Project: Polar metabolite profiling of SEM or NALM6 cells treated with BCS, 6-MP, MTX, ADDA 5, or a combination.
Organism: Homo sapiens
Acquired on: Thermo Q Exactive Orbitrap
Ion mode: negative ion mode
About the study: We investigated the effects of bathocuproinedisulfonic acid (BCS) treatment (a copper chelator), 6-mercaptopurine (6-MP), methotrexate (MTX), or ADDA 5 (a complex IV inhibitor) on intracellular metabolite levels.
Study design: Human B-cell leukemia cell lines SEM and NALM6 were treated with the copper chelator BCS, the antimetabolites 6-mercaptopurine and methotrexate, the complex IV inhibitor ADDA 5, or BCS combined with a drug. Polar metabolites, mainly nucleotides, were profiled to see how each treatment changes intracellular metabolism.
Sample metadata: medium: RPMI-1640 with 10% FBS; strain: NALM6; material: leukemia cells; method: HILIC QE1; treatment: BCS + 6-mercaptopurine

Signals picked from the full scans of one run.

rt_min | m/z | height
4.95 | 99.009 | 1.2e6
4.97 | 233.030 | 6.0e6
4.97 | 249.062 | 4.4e6
4.97 | 101.024 | 4.1e6
4.97 | 154.058 | 2.1e6
4.97 | 175.025 | 1.7e6
4.97 | 148.044 | 1.3e6
4.97 | 192.030 | 8.6e5
4.97 | 257.963 | 7.0e5
4.97 | 230.009 | 6.8e5
4.97 | 171.030 | 6.8e5
4.97 | 813.924 | 6.3e5
4.97 | 230.067 | 6.3e5
4.97 | 183.995 | 6.0e5
4.97 | 242.177 | 5.3e5
4.97 | 273.006 | 5.3e5
4.97 | 198.014 | 4.8e5
5.00 | 152.035 | 1.8e6
5.00 | 201.088 | 1.3e6
5.00 | 203.083 | 1.2e6
5.00 | 214.120 | 6.5e5
5.00 | 214.010 | 6.5e5
5.00 | 134.047 | 5.1e5
5.00 | 179.056 | 4.6e5
5.03 | 105.019 | 1.8e6
5.03 | 255.233 | 1.8e6
5.03 | 306.020 | 1.2e6
5.03 | 181.062 | 4.8e5
5.03 | 163.051 | 4.8e5
5.03 | 74.025 | 4.6e5
5.07 | 625.950 | 5.8e6
5.08 | 233.031 | 6.7e6
5.08 | 276.988 | 6.6e6
5.08 | 394.993 | 4.1e6
5.08 | 277.944 | 3.3e6
5.08 | 350.010 | 2.5e6
5.08 | 492.933 | 2.3e6
5.08 | 261.967 | 2.2e6
5.08 | 391.034 | 2.2e6
5.08 | 410.961 | 2.0e6
5.08 | 593.960 | 1.5e6
5.08 | 316.040 | 1.3e6
5.08 | 426.955 | 1.2e6
5.08 | 261.949 | 1.2e6
5.08 | 398.957 | 1.1e6
5.08 | 277.961 | 9.8e5
5.08 | 460.961 | 9.8e5
5.08 | 230.990 | 9.1e5
5.08 | 233.972 | 8.6e5
5.08 | 261.996 | 8.4e5
5.08 | 395.008 | 7.4e5
5.08 | 458.903 | 7.0e5
5.08 | 373.022 | 6.6e5
5.08 | 225.052 | 6.0e5
5.08 | 390.038 | 6.0e5
5.08 | 295.886 | 5.9e5
5.08 | 293.176 | 5.8e5
5.08 | 365.975 | 5.8e5
5.08 | 321.985 | 5.8e5
5.08 | 230.067 | 5.6e5
5.08 | 383.047 | 5.1e5
5.08 | 343.967 | 5.0e5
5.08 | 394.758 | 4.6e5
5.12 | 597.955 | 5.3e5
5.13 | 128.035 | 5.6e6
5.13 | 135.030 | 2.8e6
5.13 | 231.990 | 1.1e6
5.16 | 308.982 | 5.3e6
5.16 | 276.988 | 4.6e6
5.16 | 136.040 | 3.7e6
5.16 | 391.034 | 1.9e6
5.16 | 214.072 | 1.9e6
5.16 | 377.034 | 1.4e6
5.16 | 379.979 | 1.4e6
5.16 | 395.000 | 1.1e6
5.16 | 305.052 | 9.1e5
5.16 | 365.994 | 8.2e5
5.16 | 245.016 | 7.8e5
5.16 | 187.022 | 7.3e5
5.16 | 140.035 | 7.2e5
5.16 | 289.038 | 6.9e5
5.16 | 245.982 | 6.8e5
5.16 | 458.903 | 6.2e5
5.16 | 261.010 | 6.1e5
5.16 | 108.046 | 5.6e5
5.16 | 366.987 | 5.4e5
5.16 | 294.994 | 5.3e5
5.18 | 641.945 | 3.8e6
5.18 | 167.994 | 1.3e6
5.18 | 217.020 | 1.2e6
5.18 | 273.006 | 5.5e5
5.21 | 169.992 | 6.5e6
5.21 | 727.998 | 5.4e5
5.21 | 212.075 | 4.6e5
5.24 | 257.996 | 5.0e5
5.32 | 142.999 | 1.2e6
5.37 | 245.972 | 6.7e6
5.37 | 276.988 | 6.3e6
5.37 | 391.034 | 6.1e6
5.37 | 259.978 | 6.0e6
5.37 | 155.000 | 6.0e6
5.37 | 106.996 | 4.6e6
5.37 | 123.999 | 4.4e6
5.37 | 260.993 | 4.1e6
5.37 | 229.987 | 3.9e6
5.37 | 426.938 | 3.7e6
5.37 | 111.009 | 3.5e6
5.37 | 382.966 | 3.0e6
5.37 | 350.010 | 2.8e6
5.37 | 316.040 | 2.7e6
5.37 | 555.021 | 2.2e6
5.37 | 380.987 | 1.9e6
5.37 | 289.038 | 1.8e6
5.37 | 122.991 | 1.8e6
5.37 | 537.010 | 1.8e6
5.37 | 246.023 | 1.6e6
5.37 | 377.034 | 1.6e6
5.37 | 390.037 | 1.6e6
5.37 | 229.977 | 1.5e6
5.37 | 379.979 | 1.5e6
5.37 | 305.052 | 1.5e6
5.37 | 275.980 | 1.3e6
5.37 | 245.016 | 1.2e6
5.37 | 410.960 | 1.1e6
5.37 | 261.010 | 1.1e6
5.37 | 226.997 | 1.1e6
5.37 | 284.845 | 1.0e6
5.37 | 261.967 | 1.0e6
5.37 | 625.950 | 9.5e5
5.37 | 205.987 | 7.9e5
5.37 | 107.992 | 7.6e5
5.37 | 192.030 | 7.6e5
5.37 | 371.874 | 7.5e5
5.37 | 277.944 | 6.7e5
5.37 | 449.075 | 6.2e5
5.37 | 382.984 | 6.1e5
5.37 | 233.982 | 6.0e5
5.37 | 321.986 | 5.8e5
5.37 | 295.885 | 4.8e5
5.37 | 373.873 | 4.7e5
5.37 | 458.903 | 4.7e5
5.42 | 373.022 | 2.5e6
5.42 | 377.034 | 2.2e6
5.42 | 594.979 | 1.0e6
5.42 | 474.959 | 9.8e5
5.42 | 398.957 | 8.1e5
5.42 | 337.013 | 8.1e5
5.42 | 377.054 | 7.5e5
5.42 | 233.015 | 5.2e5
5.42 | 211.019 | 4.6e5
5.44 | 335.017 | 6.7e6
5.44 | 276.988 | 4.6e6
5.44 | 260.993 | 3.0e6
5.44 | 586.993 | 3.0e6
5.44 | 350.010 | 3.0e6
5.44 | 426.938 | 3.0e6
5.44 | 381.982 | 2.7e6
5.44 | 416.947 | 1.6e6
5.44 | 306.020 | 1.4e6
5.44 | 305.052 | 1.4e6
5.44 | 245.016 | 1.4e6
5.44 | 379.979 | 1.3e6
5.44 | 261.010 | 1.2e6
5.44 | 384.975 | 1.2e6
5.44 | 249.062 | 1.2e6
5.44 | 319.004 | 8.9e5
5.44 | 283.265 | 7.3e5
5.44 | 293.176 | 5.5e5
5.44 | 242.176 | 5.4e5
5.45 | 99.009 | 6.7e6
5.45 | 138.002 | 6.4e6
5.45 | 112.988 | 5.7e6
5.45 | 726.995 | 5.4e6
5.45 | 155.993 | 4.3e6
5.45 | 217.021 | 3.6e6
5.45 | 112.954 | 2.7e6
5.45 | 144.997 | 2.2e6
5.45 | 126.986 | 1.8e6
5.45 | 380.987 | 1.5e6
5.45 | 167.994 | 1.3e6
5.45 | 98.743 | 8.9e5
5.45 | 378.971 | 7.6e5
5.45 | 141.020 | 6.9e5
5.45 | 372.026 | 6.3e5
5.45 | 111.958 | 5.7e5
5.45 | 780.949 | 5.7e5
5.45 | 247.046 | 5.5e5
5.45 | 214.010 | 5.2e5
5.45 | 294.994 | 5.0e5
5.45 | 745.983 | 4.8e5
5.45 | 139.051 | 4.6e5
5.48 | 272.003 | 3.7e6
5.48 | 216.015 | 1.4e6
5.48 | 217.036 | 7.8e5
5.48 | 157.014 | 7.3e5
5.48 | 390.050 | 7.0e5
5.48 | 393.038 | 6.4e5
5.48 | 111.020 | 5.7e5
5.48 | 288.041 | 4.8e5
5.48 | 233.972 | 4.7e5
5.50 | 235.035 | 4.7e5
5.53 | 128.035 | 5.5e6
5.53 | 135.030 | 2.9e6
5.56 | 350.976 | 3.9e6
5.56 | 812.921 | 2.1e6
5.56 | 273.977 | 1.3e6
5.56 | 625.950 | 1.3e6
5.56 | 641.945 | 1.2e6
5.56 | 410.961 | 1.2e6
5.56 | 303.975 | 1.2e6
5.56 | 208.986 | 1.2e6
5.56 | 83.025 | 1.0e6
5.56 | 587.996 | 8.7e5
5.56 | 277.944 | 7.7e5
5.56 | 227.005 | 6.0e5
5.56 | 309.985 | 4.8e5
5.56 | 242.982 | 4.7e5
5.58 | 85.030 | 6.8e6
5.58 | 190.036 | 6.1e6
5.58 | 245.972 | 4.8e6
5.58 | 390.038 | 4.5e6
5.58 | 276.988 | 4.3e6
5.58 | 383.048 | 3.8e6
5.58 | 409.044 | 3.4e6
5.58 | 102.020 | 2.8e6
5.58 | 83.014 | 2.5e6
5.58 | 175.025 | 2.4e6
5.58 | 316.040 | 2.1e6
5.58 | 124.988 | 2.0e6
5.58 | 127.004 | 2.0e6
5.58 | 364.053 | 1.8e6
5.58 | 71.014 | 1.8e6
5.58 | 346.042 | 1.3e6
5.58 | 261.010 | 1.2e6
5.58 | 306.020 | 1.2e6
5.58 | 246.023 | 1.1e6
5.58 | 408.048 | 1.0e6
5.58 | 302.985 | 9.6e5
5.58 | 553.005 | 8.6e5
5.58 | 261.967 | 8.2e5
5.58 | 284.846 | 6.8e5
5.58 | 398.957 | 6.7e5
5.58 | 320.062 | 6.6e5
5.58 | 113.991 | 6.3e5
5.58 | 349.014 | 6.1e5
5.58 | 390.050 | 6.0e5
5.58 | 422.005 | 5.7e5
5.58 | 573.032 | 5.5e5
5.58 | 425.005 | 5.4e5
5.58 | 198.015 | 5.3e5
5.58 | 593.979 | 5.1e5
5.58 | 395.008 | 5.0e5
5.58 | 366.987 | 5.0e5
5.58 | 181.012 | 4.9e5
5.58 | 363.018 | 4.9e5
5.58 | 275.029 | 4.8e5
5.58 | 291.975 | 4.8e5
5.58 | 261.996 | 4.8e5
5.58 | 139.023 | 4.8e5
5.58 | 277.961 | 4.6e5
5.58 | 584.977 | 4.6e5
5.60 | 365.037 | 1.2e6
5.61 | 148.033 | 8.5e5
5.66 | 226.997 | 2.9e6
5.66 | 245.972 | 9.1e5
5.69 | 128.035 | 5.7e6
5.69 | 85.030 | 5.1e6
5.69 | 87.009 | 3.1e6
5.69 | 115.004 | 1.5e6
5.69 | 142.015 | 1.5e6
5.69 | 209.031 | 1.2e6
5.69 | 189.004 | 5.7e5
5.69 | 175.013 | 5.0e5
5.69 | 73.030 | 4.7e5
5.72 | 154.999 | 4.3e6
5.72 | 165.041 | 2.6e6
5.72 | 363.038 | 1.1e6
5.72 | 228.994 | 9.2e5
5.72 | 401.058 | 9.0e5
5.72 | 728.995 | 8.8e5
5.83 | 276.988 | 4.9e6
5.83 | 217.021 | 4.4e6
5.83 | 116.072 | 4.1e6
5.83 | 355.053 | 3.9e6
5.83 | 383.048 | 3.8e6
5.83 | 155.993 | 3.5e6
5.83 | 373.023 | 3.5e6
5.83 | 390.037 | 3.4e6
5.83 | 122.086 | 3.4e6
5.83 | 226.997 | 3.4e6
5.83 | 426.938 | 3.3e6
5.83 | 260.993 | 3.0e6
5.83 | 127.004 | 2.6e6
5.83 | 316.040 | 2.6e6
5.83 | 245.031 | 2.5e6
5.83 | 274.057 | 2.3e6
5.83 | 350.994 | 2.3e6
5.83 | 246.023 | 2.2e6
5.83 | 106.996 | 2.1e6
5.83 | 187.022 | 1.9e6
5.83 | 305.052 | 1.8e6
5.83 | 245.016 | 1.8e6
5.83 | 245.972 | 1.8e6
5.83 | 261.010 | 1.6e6
5.83 | 141.017 | 1.6e6
5.83 | 120.070 | 1.6e6
5.83 | 323.063 | 1.5e6
5.83 | 167.994 | 1.5e6
5.83 | 306.019 | 1.1e6
5.83 | 231.051 | 1.1e6
5.83 | 276.073 | 1.1e6
5.83 | 379.979 | 9.9e5
5.83 | 458.903 | 9.2e5
5.83 | 390.050 | 9.1e5
5.83 | 259.046 | 8.5e5
5.83 | 398.958 | 8.5e5
5.83 | 335.062 | 8.4e5
5.83 | 228.993 | 8.3e5
5.83 | 319.003 | 8.2e5
5.83 | 381.981 | 8.0e5
5.83 | 291.036 | 7.9e5
5.83 | 543.021 | 7.6e5
5.83 | 372.026 | 7.0e5
5.83 | 295.885 | 6.8e5
5.83 | 371.874 | 6.6e5
5.83 | 229.977 | 6.3e5
5.83 | 98.743 | 6.3e5
5.83 | 378.971 | 6.2e5
5.83 | 525.010 | 6.2e5
5.83 | 366.986 | 6.1e5
5.83 | 297.883 | 6.0e5
5.83 | 158.046 | 5.9e5
5.83 | 362.042 | 5.8e5
5.83 | 293.052 | 5.4e5
5.83 | 254.016 | 5.3e5
5.83 | 201.026 | 5.1e5
5.83 | 410.048 | 5.1e5
5.83 | 261.981 | 5.0e5
5.83 | 156.002 | 5.0e5
5.83 | 345.027 | 4.9e5
5.83 | 714.994 | 4.8e5
5.83 | 271.058 | 4.8e5
5.83 | 246.062 | 4.8e5
5.84 | 641.945 | 8.3e5
5.88 | 75.009 | 1.3e6
5.93 | 337.042 | 2.6e6
5.93 | 356.056 | 4.6e5
5.96 | 277.944 | 6.4e6
5.96 | 410.961 | 5.8e6
5.96 | 330.047 | 5.7e6
5.96 | 391.034 | 5.1e6
5.96 | 758.967 | 4.6e6
5.96 | 307.990 | 3.6e6
5.96 | 275.041 | 3.1e6
5.96 | 426.955 | 3.0e6
5.96 | 276.988 | 2.9e6
5.96 | 245.031 | 2.1e6
5.96 | 247.027 | 2.0e6
5.96 | 505.003 | 1.9e6
5.96 | 586.994 | 1.9e6
5.96 | 432.062 | 1.7e6
5.96 | 409.044 | 1.7e6
5.96 | 378.988 | 1.6e6
5.96 | 390.038 | 1.4e6
5.96 | 300.037 | 1.4e6
5.96 | 465.070 | 1.3e6
5.96 | 348.030 | 1.1e6
5.96 | 271.058 | 1.0e6
5.96 | 657.053 | 9.9e5
5.96 | 689.026 | 9.5e5
5.96 | 412.957 | 8.6e5
5.96 | 229.016 | 8.0e5
5.96 | 416.948 | 7.9e5
5.96 | 728.994 | 7.1e5
5.96 | 408.048 | 6.9e5
5.96 | 284.042 | 6.9e5
5.96 | 269.078 | 5.4e5
5.96 | 568.117 | 4.8e5
5.98 | 335.063 | 5.4e6
5.98 | 377.053 | 2.4e6
5.98 | 307.003 | 2.1e6
5.98 | 595.098 | 2.0e6
5.98 | 413.067 | 1.9e6
5.98 | 587.112 | 1.7e6
5.98 | 291.009 | 1.7e6
5.98 | 287.041 | 1.3e6
5.98 | 311.053 | 8.2e5
5.98 | 333.047 | 7.7e5
5.98 | 376.058 | 6.7e5
5.99 | 99.009 | 6.2e6
5.99 | 153.067 | 5.4e6
5.99 | 163.025 | 4.9e6
5.99 | 201.041 | 4.5e6
5.99 | 452.042 | 4.5e6
5.99 | 112.988 | 4.2e6
5.99 | 175.025 | 4.2e6
5.99 | 172.025 | 4.1e6
5.99 | 151.051 | 3.9e6
5.99 | 159.030 | 3.8e6
5.99 | 304.068 | 3.8e6
